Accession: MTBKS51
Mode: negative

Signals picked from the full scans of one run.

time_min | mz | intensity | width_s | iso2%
11.61 | 172.830 | 8.9e1 | 40 | -
11.61 | 505.248 | 1.9e1 | 3 | -
11.64 | 653.375 | 2.4e1 | 3 | -
11.64 | 199.803 | 4.1e1 | 5 | -
11.64 | 141.870 | 1.8e1 | 7 | -
11.66 | 137.011 | 2.5e1 | 4 | -
11.68 | 102.951 | 1.6e1 | 7 | -
11.69 | 127.873 | 2.3e1 | 4 | -
11.69 | 297.158 | 1.9e1 | 3 | -
11.74 | 125.872 | 3.2e1 | 12 | -
11.75 | 160.842 | 6.0e1 | 26 | -
11.75 | 136.876 | 4.5e1 | 9 | -
11.76 | 168.836 | 6.4e1 | 52 | -
11.76 | 100.935 | 1.5e1 | 11 | -
11.76 | 279.164 | 1.5e1 | 6 | -
11.78 | 265.145 | 9.7e1 | 6 | -
11.80 | 653.380 | 2.8e1 | 5 | -
11.80 | 102.948 | 1.9e1 | 6 | -
11.80 | 266.143 | 1.5e1 | 4 | -
11.80 | 197.809 | 7.5e1 | 33 | -
11.80 | 174.832 | 3.8e1 | 5 | -
11.80 | 485.280 | 2.5e1 | 7 | -
11.81 | 137.006 | 2.6e1 | 7 | -
11.82 | 141.872 | 1.5e1 | 7 | -
11.83 | 699.377 | 2.7e1 | 5 | -
11.84 | 115.922 | 4.3e1 | 4 | -
11.87 | 176.832 | 1.7e1 | 6 | -
11.91 | 199.806 | 4.1e1 | 11 | -
11.95 | 195.811 | 6.4e1 | 36 | -
11.95 | 138.869 | 2.9e1 | 8 | -
11.97 | 102.950 | 1.8e1 | 6 | -
11.97 | 125.873 | 2.9e1 | 10 | -
12.00 | 127.871 | 2.3e1 | 10 | -
12.01 | 161.863 | 1.5e1 | 5 | -
12.05 | 162.839 | 6.7e1 | 90 | -
12.06 | 117.929 | 2.3e1 | 11 | -
12.07 | 100.930 | 2.6e1 | 8 | -
12.08 | 137.007 | 3.2e1 | 26 | -
12.08 | 197.809 | 9.0e1 | 27 | -
12.08 | 159.869 | 1.4e1 | 6 | -
12.09 | 172.829 | 8.3e1 | 5 | -
12.09 | 136.873 | 4.1e1 | 13 | -
12.09 | 199.808 | 3.6e1 | 10 | -
12.12 | 199.804 | 4.2e1 | 11 | -
12.14 | 100.928 | 2.6e1 | 3 | -
12.16 | 164.837 | 2.1e1 | 16 | -
12.17 | 160.842 | 5.7e1 | 46 | -
12.17 | 138.873 | 2.7e1 | 11 | -
12.18 | 485.287 | 3.1e1 | 9 | -
12.19 | 405.267 | 4.5e1 | 16 | -
12.24 | 100.929 | 2.5e1 | 7 | -
12.24 | 265.148 | 1.4e1 | 5 | -
12.24 | 279.168 | 1.4e1 | 3 | -
12.25 | 137.010 | 2.3e1 | 10 | -
12.25 | 134.898 | 2.2e1 | 5 | -
12.25 | 325.180 | 1.4e1 | 6 | -
12.26 | 161.863 | 1.7e1 | 4 | -
12.27 | 170.833 | 1.1e2 | 32 | -
12.27 | 199.808 | 3.6e1 | 5 | -
12.28 | 321.187 | 1.5e1 | 4 | -
12.31 | 171.834 | 1.4e1 | 3 | -
12.32 | 265.152 | 1.5e1 | 4 | -
12.34 | 136.870 | 3.5e1 | 5 | -
12.34 | 127.871 | 1.8e1 | 4 | -
12.35 | 485.279 | 4.9e1 | 8 | -
12.35 | 141.868 | 1.4e1 | 6 | -
12.35 | 117.928 | 2.0e1 | 22 | -
12.37 | 178.863 | 1.6e1 | 8 | -
12.39 | 138.873 | 2.9e1 | 5 | -
12.40 | 137.007 | 2.9e1 | 9 | -
12.42 | 277.152 | 1.6e1 | 5 | -
12.43 | 486.297 | 1.7e1 | 5 | -
12.45 | 127.869 | 2.3e1 | 7 | -
12.46 | 485.280 | 5.2e1 | 3 | -
12.46 | 100.932 | 2.1e1 | 9 | -
12.46 | 313.092 | 1.9e1 | 8 | -
12.46 | 102.948 | 1.5e1 | 8 | -
12.48 | 195.809 | 4.7e1 | 4 | -
12.51 | 136.874 | 4.2e1 | 18 | -
12.52 | 134.883 | 5.1e1 | 4 | -
12.52 | 138.873 | 2.6e1 | 8 | -
12.53 | 168.837 | 7.7e1 | 31 | -
12.53 | 125.875 | 2.6e1 | 5 | -
12.55 | 140.869 | 1.5e1 | 5 | -
12.56 | 170.833 | 1.1e2 | 26 | -
12.56 | 127.873 | 2.0e1 | 10 | -
12.57 | 405.270 | 3.3e1 | 4 | -
12.60 | 197.807 | 7.3e1 | 10 | -
12.60 | 316.733 | 1.4e1 | 5 | -
12.63 | 195.812 | 5.1e1 | 10 | -
12.63 | 318.727 | 1.6e1 | 4 | -
12.63 | 164.834 | 2.4e1 | 5 | -
12.65 | 125.872 | 2.7e1 | 13 | -
12.67 | 311.167 | 5.7e1 | 4 | -
12.67 | 140.871 | 1.6e1 | 11 | -
12.67 | 180.865 | 1.5e1 | 7 | -
12.68 | 117.928 | 1.9e1 | 6 | -
12.69 | 511.970 | 2.3e1 | 6 | -
12.70 | 182.859 | 1.6e1 | 4 | -
12.73 | 168.838 | 7.2e1 | 4 | -
12.73 | 161.860 | 1.6e1 | 8 | -
12.74 | 197.808 | 6.8e1 | 23 | -
12.74 | 405.272 | 3.4e1 | 4 | -
12.75 | 127.872 | 1.7e1 | 5 | -
12.79 | 199.805 | 3.4e1 | 8 | -
12.79 | 125.875 | 2.4e1 | 12 | -
12.80 | 127.875 | 1.7e1 | 7 | -
12.82 | 486.278 | 3.0e1 | 8 | -
12.82 | 137.007 | 2.7e1 | 8 | -
12.83 | 136.873 | 3.7e1 | 6 | -
12.84 | 195.810 | 5.1e1 | 21 | -
12.84 | 180.861 | 1.5e1 | 9 | -
12.85 | 115.920 | 5.7e1 | 66 | -
12.87 | 137.008 | 2.3e1 | 9 | -
12.88 | 311.169 | 7.2e1 | 13 | -
12.89 | 405.268 | 4.5e1 | 8 | -
12.90 | 134.876 | 3.8e1 | 2 | -
12.90 | 293.176 | 1.5e1 | 5 | -
12.91 | 127.869 | 1.6e1 | 5 | -
12.93 | 136.875 | 5.3e1 | 11 | -
12.94 | 164.842 | 1.5e1 | 4 | -
12.95 | 168.836 | 8.8e1 | 30 | -
12.99 | 299.258 | 2.4e1 | 13 | -
13.00 | 264.164 | 1.8e1 | 6 | -
13.00 | 140.868 | 1.7e1 | 9 | -
13.03 | 195.813 | 3.8e1 | 5 | -
13.04 | 485.282 | 1.0e2 | 37 | -
13.05 | 311.167 | 3.9e1 | 3 | -
13.05 | 309.177 | 1.9e1 | 10 | -
13.06 | 127.873 | 1.5e1 | 5 | -
13.08 | 486.280 | 3.3e1 | 4 | -
13.08 | 176.831 | 2.2e1 | 4 | -
13.09 | 162.842 | 3.4e1 | 8 | -
13.09 | 180.859 | 1.4e1 | 4 | -
13.10 | 100.930 | 2.8e1 | 8 | -
13.10 | 134.895 | 2.6e1 | 5 | -
13.10 | 125.878 | 1.8e1 | 10 | -
13.11 | 299.257 | 4.2e1 | 4 | -
13.12 | 465.311 | 1.9e1 | 3 | -
13.13 | 197.810 | 6.4e1 | 13 | -
13.13 | 160.842 | 5.2e1 | 32 | -
13.13 | 117.927 | 2.0e1 | 11 | -
13.13 | 178.860 | 1.6e1 | 3 | -
13.14 | 176.826 | 1.6e1 | 5 | -
13.14 | 406.268 | 1.4e1 | 7 | -
13.15 | 162.836 | 3.8e1 | 3 | -
13.16 | 486.290 | 3.3e1 | 2 | -
13.18 | 264.169 | 3.0e1 | 9 | -
13.19 | 117.929 | 2.3e1 | 6 | -
13.20 | 163.867 | 1.5e1 | 8 | -
13.21 | 136.874 | 5.7e1 | 27 | -
13.21 | 102.947 | 1.8e1 | 7 | -
13.22 | 159.870 | 1.4e1 | 6 | -
13.23 | 325.191 | 2.0e1 | 6 | -
13.24 | 162.841 | 3.6e1 | 5 | -
13.25 | 138.871 | 3.5e1 | 41 | -
13.25 | 140.866 | 1.6e1 | 6 | -
13.26 | 134.881 | 4.3e1 | 3 | -
13.26 | 164.839 | 2.1e1 | 6 | -
13.28 | 174.829 | 6.3e1 | 57 | -
13.28 | 125.873 | 1.9e1 | 5 | -
13.29 | 168.837 | 9.7e1 | 65 | -
13.29 | 117.926 | 2.4e1 | 4 | -
13.29 | 176.825 | 2.0e1 | 5 | -
13.30 | 263.163 | 7.3e1 | 8 | -
13.31 | 325.186 | 2.9e1 | 5 | -
13.32 | 137.009 | 3.0e1 | 36 | -
13.33 | 486.286 | 2.9e1 | 4 | -
13.35 | 195.813 | 4.0e1 | 21 | -
13.35 | 162.840 | 3.5e1 | 17 | -
13.36 | 112.984 | 1.5e1 | 21 | -
13.39 | 102.949 | 1.9e1 | 5 | -
13.39 | 451.335 | 1.7e1 | 3 | -
13.40 | 197.811 | 4.6e1 | 13 | -
13.40 | 264.166 | 2.7e1 | 4 | -
13.40 | 180.856 | 2.3e1 | 5 | -
13.41 | 197.808 | 4.2e1 | 5 | -
13.42 | 134.877 | 5.3e1 | 3 | -
13.43 | 127.874 | 1.4e1 | 7 | -
13.46 | 100.929 | 4.1e1 | 16 | -
13.49 | 485.276 | 7.1e1 | 13 | -
13.49 | 325.181 | 2.9e1 | 4 | -
13.51 | 182.859 | 1.4e1 | 5 | -
13.52 | 174.830 | 6.0e1 | 15 | -
13.52 | 406.271 | 3.0e1 | 7 | -
13.52 | 138.868 | 2.9e1 | 5 | -
13.52 | 683.504 | 1.6e1 | 7 | -
13.53 | 176.824 | 1.7e1 | 4 | -
13.53 | 114.935 | 1.5e1 | 8 | -
13.56 | 136.875 | 5.6e1 | 4 | -
13.56 | 451.313 | 1.7e1 | 6 | -
13.57 | 182.855 | 1.6e1 | 5 | -
13.58 | 137.006 | 2.1e1 | 3 | -
13.58 | 134.902 | 2.1e1 | 4 | -
13.58 | 572.413 | 1.4e1 | 6 | -
13.59 | 140.867 | 1.9e1 | 7 | -
13.61 | 138.868 | 4.8e1 | 6 | -
13.61 | 174.832 | 5.5e1 | 5 | -
13.61 | 134.878 | 5.3e1 | 12 | -
13.64 | 293.177 | 3.1e1 | 8 | -
13.65 | 572.431 | 2.1e1 | 10 | -
13.66 | 263.165 | 3.2e1 | 6 | -
13.67 | 180.866 | 2.0e1 | 4 | -
13.67 | 137.006 | 1.8e1 | 4 | -
13.68 | 485.274 | 5.8e1 | 6 | -
13.72 | 580.341 | 2.5e1 | 5 | -
13.72 | 321.216 | 2.1e1 | 3 | -
13.74 | 138.872 | 3.8e1 | 7 | -
13.75 | 451.326 | 1.9e1 | 4 | -
13.76 | 125.872 | 1.8e1 | 13 | -
13.77 | 137.012 | 1.9e1 | 5 | -
13.77 | 176.825 | 1.6e1 | 4 | -
13.78 | 134.878 | 5.8e1 | 7 | -
13.78 | 197.810 | 3.7e1 | 4 | -
13.79 | 485.283 | 6.0e1 | 9 | -
13.79 | 314.732 | 1.6e1 | 5 | -
13.81 | 162.842 | 2.9e1 | 10 | -
13.82 | 669.516 | 1.8e1 | 3 | -
13.82 | 102.947 | 1.5e1 | 6 | -
13.82 | 326.755 | 1.4e1 | 4 | -
13.83 | 138.873 | 4.0e1 | 6 | -
13.83 | 199.804 | 1.9e1 | 2 | -
13.85 | 465.328 | 3.1e1 | 4 | -
13.85 | 160.842 | 2.9e1 | 13 | -
13.86 | 197.815 | 3.2e1 | 6 | -
13.86 | 263.167 | 3.0e1 | 8 | -
13.86 | 195.812 | 2.9e1 | 10 | -
13.86 | 178.866 | 2.0e1 | 5 | -
13.86 | 140.866 | 1.9e1 | 6 | -
13.87 | 683.512 | 2.5e1 | 8 | -
13.87 | 159.871 | 1.4e1 | 4 | -
13.89 | 321.213 | 2.1e1 | 4 | -
13.89 | 137.011 | 1.9e1 | 4 | -
13.90 | 174.828 | 5.2e1 | 6 | -
13.90 | 406.275 | 4.5e1 | 5 | -
13.90 | 199.807 | 1.7e1 | 9 | -
13.92 | 138.869 | 4.3e1 | 6 | -
13.94 | 485.286 | 4.9e1 | 2 | -
13.94 | 162.842 | 2.3e1 | 10 | -
13.95 | 407.264 | 1.8e1 | 7 | -
13.95 | 102.942 | 1.5e1 | 3 | -
13.97 | 182.861 | 2.0e1 | 8 | -
13.98 | 263.163 | 3.5e1 | 4 | -
13.99 | 572.435 | 2.8e1 | 6 | -
13.99 | 486.284 | 2.0e1 | 6 | -
14.00 | 161.869 | 1.7e1 | 4 | -
14.00 | 532.042 | 1.4e1 | 6 | -
14.02 | 699.490 | 1.4e1 | 3 | -
14.03 | 180.863 | 3.4e1 | 7 | -
14.03 | 407.269 | 1.9e1 | 5 | -
14.05 | 134.883 | 7.2e1 | 10 | -
14.05 | 176.831 | 2.7e1 | 8 | -
14.05 | 100.933 | 4.2e1 | 8 | -
14.06 | 406.275 | 4.1e1 | 6 | -
14.06 | 683.527 | 2.9e1 | 5 | -
14.07 | 138.870 | 4.6e1 | 15 | -
14.07 | 160.844 | 2.6e1 | 6 | -
14.09 | 485.282 | 5.8e1 | 6 | -
14.09 | 223.029 | 1.8e1 | 5 | -
14.10 | 195.809 | 2.4e1 | 6 | -
14.10 | 713.483 | 1.4e1 | 5 | -
14.10 | 174.831 | 6.8e1 | 23 | -
14.10 | 293.175 | 2.4e1 | 5 | -
14.11 | 140.869 | 1.9e1 | 7 | -
14.11 | 486.288 | 1.6e1 | 5 | -
14.12 | 596.007 | 2.1e1 | 10 | -
14.12 | 112.985 | 1.7e1 | 5 | -
14.12 | 573.427 | 1.4e1 | 7 | -
14.15 | 585.980 | 2.6e1 | 11 | -
14.15 | 697.466 | 1.8e1 | 6 | -
14.15 | 223.027 | 1.7e1 | 5 | -
14.15 | 339.200 | 1.5e1 | 6 | -
14.16 | 134.877 | 5.0e1 | 5 | -
14.19 | 263.164 | 3.2e1 | 10 | -
14.19 | 670.508 | 1.7e1 | 10 | -
14.19 | 102.947 | 1.6e1 | 10 | -
14.20 | 114.937 | 2.1e1 | 3 | -
14.20 | 486.276 | 1.6e1 | 5 | -
14.21 | 451.321 | 2.1e1 | 3 | -
14.21 | 411.249 | 1.8e1 | 6 | -
14.21 | 178.866 | 2.3e1 | 12 | -
14.21 | 316.729 | 2.1e1 | 5 | -
14.21 | 407.259 | 1.5e1 | 6 | -
14.22 | 160.844 | 2.5e1 | 3 | -
14.22 | 176.827 | 2.1e1 | 7 | -
14.22 | 102.914 | 1.4e1 | 4 | -
14.23 | 134.883 | 6.9e1 | 7 | -
14.23 | 174.829 | 5.4e1 | 6 | -
14.23 | 421.232 | 2.5e1 | 6 | -
14.23 | 159.868 | 1.5e1 | 3 | -
14.24 | 163.869 | 1.7e1 | 5 | -
14.26 | 406.276 | 4.6e1 | 9 | -
14.26 | 138.873 | 3.4e1 | 4 | -
14.26 | 486.289 | 2.1e1 | 4 | -
14.27 | 451.336 | 2.6e1 | 4 | -
14.27 | 182.862 | 2.4e1 | 6 | -
14.27 | 606.269 | 3.8e1 | 13 | -
14.30 | 178.868 | 1.8e1 | 5 | -
14.30 | 195.815 | 1.7e1 | 4 | -
14.31 | 112.985 | 1.8e1 | 19 | -
14.32 | 162.843 | 2.3e1 | 11 | -
14.32 | 325.187 | 8.1e1 | 11 | -
14.32 | 407.269 | 2.3e1 | 7 | -
14.32 | 160.846 | 2.3e1 | 3 | -
14.34 | 161.871 | 2.4e1 | 3 | -
14.35 | 160.842 | 2.4e1 | 13 | -
14.35 | 324.766 | 1.5e1 | 5 | -
14.36 | 681.514 | 1.5e1 | 5 | -
14.37 | 174.830 | 6.1e1 | 7 | -
14.37 | 137.012 | 2.0e1 | 5 | -
14.38 | 138.873 | 4.1e1 | 10 | -
14.38 | 265.149 | 1.4e1 | 4 | -
14.38 | 136.874 | 6.7e1 | 55 | -
14.38 | 138.870 | 3.9e1 | 6 | -
14.39 | 173.834 | 1.4e1 | 4 | -
14.40 | 697.506 | 2.6e1 | 4 | -
14.40 | 162.838 | 2.0e1 | 8 | -
14.40 | 114.939 | 1.6e1 | 4 | -
14.41 | 168.837 | 9.3e1 | 45 | -
14.41 | 486.299 | 2.3e1 | 5 | -
14.41 | 845.619 | 1.5e1 | 3 | -
14.42 | 134.881 | 6.9e1 | 4 | -
14.42 | 485.285 | 5.4e1 | 19 | -
14.42 | 263.166 | 3.7e1 | 15 | -
14.43 | 711.515 | 2.4e1 | 5 | -
14.43 | 831.636 | 2.3e1 | 5 | -
14.43 | 699.507 | 2.0e1 | 6 | -
14.43 | 467.314 | 1.8e1 | 6 | -
14.43 | 473.313 | 1.7e1 | 6 | -
14.45 | 325.184 | 1.0e2 | 13 | -
14.45 | 174.827 | 5.5e1 | 4 | -
14.45 | 683.501 | 4.1e1 | 11 | -
14.46 | 572.431 | 3.8e1 | 23 | -
14.46 | 159.867 | 1.7e1 | 3 | -
14.46 | 326.757 | 1.5e1 | 4 | -
14.47 | 125.930 | 1.4e1 | 6 | -
14.48 | 100.929 | 5.7e1 | 8 | -
14.48 | 700.504 | 1.5e1 | 4 | -
14.49 | 685.511 | 1.6e1 | 5 | -
14.49 | 117.927 | 2.7e1 | 27 | -
14.49 | 698.499 | 2.2e1 | 6 | -
14.50 | 174.829 | 6.2e1 | 14 | -
14.52 | 465.335 | 3.3e1 | 6 | -
14.52 | 506.961 | 1.4e1 | 4 | -
14.53 | 263.162 | 4.5e1 | 4 | -
14.54 | 162.838 | 1.6e1 | 5 | -
14.54 | 100.933 | 6.0e1 | 7 | -
14.54 | 178.865 | 2.3e1 | 6 | -
14.54 | 653.401 | 1.9e1 | 6 | -
14.55 | 293.183 | 5.2e1 | 4 | -
14.56 | 325.185 | 1.0e2 | 19 | -
14.56 | 136.876 | 6.4e1 | 7 | -
14.56 | 697.496 | 3.6e1 | 6 | -
14.56 | 160.844 | 2.5e1 | 12 | -
14.58 | 451.328 | 3.5e1 | 6 | -
14.58 | 144.914 | 2.1e1 | 6 | -
14.58 | 161.864 | 1.8e1 | 8 | -
14.59 | 831.632 | 2.2e1 | 5 | -
14.60 | 195.809 | 1.8e1 | 7 | -
14.60 | 508.965 | 1.4e1 | 4 | -
14.60 | 653.411 | 3.0e1 | 4 | -
14.60 | 137.011 | 1.7e1 | 5 | -
14.62 | 407.263 | 2.5e1 | 5 | -
14.62 | 695.529 | 1.5e1 | 5 | -
14.64 | 670.516 | 2.5e1 | 6 | -
14.65 | 572.427 | 5.0e1 | 4 | -
14.65 | 691.399 | 2.2e1 | 6 | -
14.65 | 195.814 | 1.8e1 | 5 | -
14.65 | 832.630 | 1.4e1 | 10 | -
14.66 | 293.182 | 5.5e1 | 4 | -
14.66 | 263.166 | 4.4e1 | 5 | -
14.67 | 117.928 | 2.5e1 | 11 | -
14.67 | 197.806 | 2.0e1 | 4 | -
14.67 | 159.872 | 1.6e1 | 5 | -
14.69 | 178.867 | 2.0e1 | 6 | -
14.69 | 299.261 | 1.5e1 | 5 | -
14.70 | 682.298 | 7.0e1 | 9 | -
14.70 | 485.286 | 5.7e1 | 37 | -
14.70 | 125.930 | 1.5e1 | 7 | -
14.71 | 100.933 | 5.7e1 | 3 | -
14.71 | 697.505 | 3.7e1 | 4 | -
14.71 | 831.621 | 2.9e1 | 4 | -
14.71 | 714.502 | 1.6e1 | 4 | -
14.72 | 685.505 | 2.1e1 | 4 | -
14.73 | 293.178 | 5.6e1 | 5 | -
14.73 | 197.813 | 2.2e1 | 5 | -
14.73 | 667.504 | 1.6e1 | 6 | -
14.74 | 180.864 | 2.9e1 | 7 | -
14.74 | 114.937 | 1.5e1 | 23 | -
14.75 | 485.279 | 4.8e1 | 4 | -
14.75 | 160.845 | 2.4e1 | 3 | -
14.76 | 168.835 | 9.5e1 | 8 | -
14.76 | 178.864 | 2.2e1 | 7 | -
14.76 | 176.827 | 1.8e1 | 3 | -
14.78 | 670.510 | 2.2e1 | 5 | -
14.78 | 161.864 | 1.9e1 | 8 | -
14.79 | 465.327 | 3.7e1 | 5 | -
14.79 | 709.535 | 1.9e1 | 4 | -
14.80 | 293.183 | 5.2e1 | 7 | -
14.80 | 199.854 | 1.5e1 | 7 | -
